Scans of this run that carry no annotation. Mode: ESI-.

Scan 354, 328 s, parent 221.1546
mz,intensity
220.1452,21
221.1546,100

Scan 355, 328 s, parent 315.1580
mz,intensity
220.1471,100

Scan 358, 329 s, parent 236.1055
mz,intensity
177.0893,100
236.1060,85

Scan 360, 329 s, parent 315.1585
mz,intensity
220.1467,100

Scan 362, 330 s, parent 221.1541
mz,intensity
221.1538,100

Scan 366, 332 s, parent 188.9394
mz,intensity
126.9052,100

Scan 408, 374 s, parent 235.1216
mz,intensity
177.0932,100
218.0954,40
220.0997,30
235.1245,32

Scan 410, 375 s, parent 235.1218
mz,intensity
177.0925,70
178.0969,52
217.0880,28
218.0969,50
220.0990,37
235.1203,100

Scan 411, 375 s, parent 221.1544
mz,intensity
221.1558,100

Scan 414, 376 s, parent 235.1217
mz,intensity
159.0837,25
177.0946,100
178.0947,42
207.1388,41
217.0901,30
235.1221,55

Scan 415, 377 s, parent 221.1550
mz,intensity
220.1473,33
221.1548,100

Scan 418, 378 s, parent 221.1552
mz,intensity
221.1557,100

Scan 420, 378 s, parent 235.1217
mz,intensity
177.0921,100
207.1386,33
217.1116,19
218.0967,16
235.1225,42

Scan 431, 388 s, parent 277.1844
mz,intensity
277.1829,100

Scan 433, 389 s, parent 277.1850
mz,intensity
126.9060,19
277.1852,100

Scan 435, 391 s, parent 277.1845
mz,intensity
277.1841,100

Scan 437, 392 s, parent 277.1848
mz,intensity
277.1878,100

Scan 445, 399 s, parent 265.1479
mz,intensity
265.1489,100

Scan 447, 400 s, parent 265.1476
mz,intensity
265.1467,100

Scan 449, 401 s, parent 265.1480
mz,intensity
146.1500,35
180.9256,24
265.1478,100

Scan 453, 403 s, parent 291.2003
mz,intensity
291.2014,100

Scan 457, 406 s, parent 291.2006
mz,intensity
291.2016,100

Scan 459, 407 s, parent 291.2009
mz,intensity
188.9378,16
236.1089,17
291.2006,100

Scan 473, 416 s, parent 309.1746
mz,intensity
188.9396,30
309.1744,100

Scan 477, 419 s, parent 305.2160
mz,intensity
244.8710,15
305.2170,100

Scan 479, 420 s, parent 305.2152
mz,intensity
188.9398,19
305.2177,100

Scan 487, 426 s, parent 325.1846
mz,intensity
188.9402,13
325.1860,100

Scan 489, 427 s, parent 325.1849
mz,intensity
183.0096,7
325.1841,100

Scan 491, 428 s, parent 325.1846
mz,intensity
183.0130,13
325.1819,100

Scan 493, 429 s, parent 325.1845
mz,intensity
183.0121,14
325.1841,100

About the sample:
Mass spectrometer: Bruker timsTOF
Sample: run type: blank
Data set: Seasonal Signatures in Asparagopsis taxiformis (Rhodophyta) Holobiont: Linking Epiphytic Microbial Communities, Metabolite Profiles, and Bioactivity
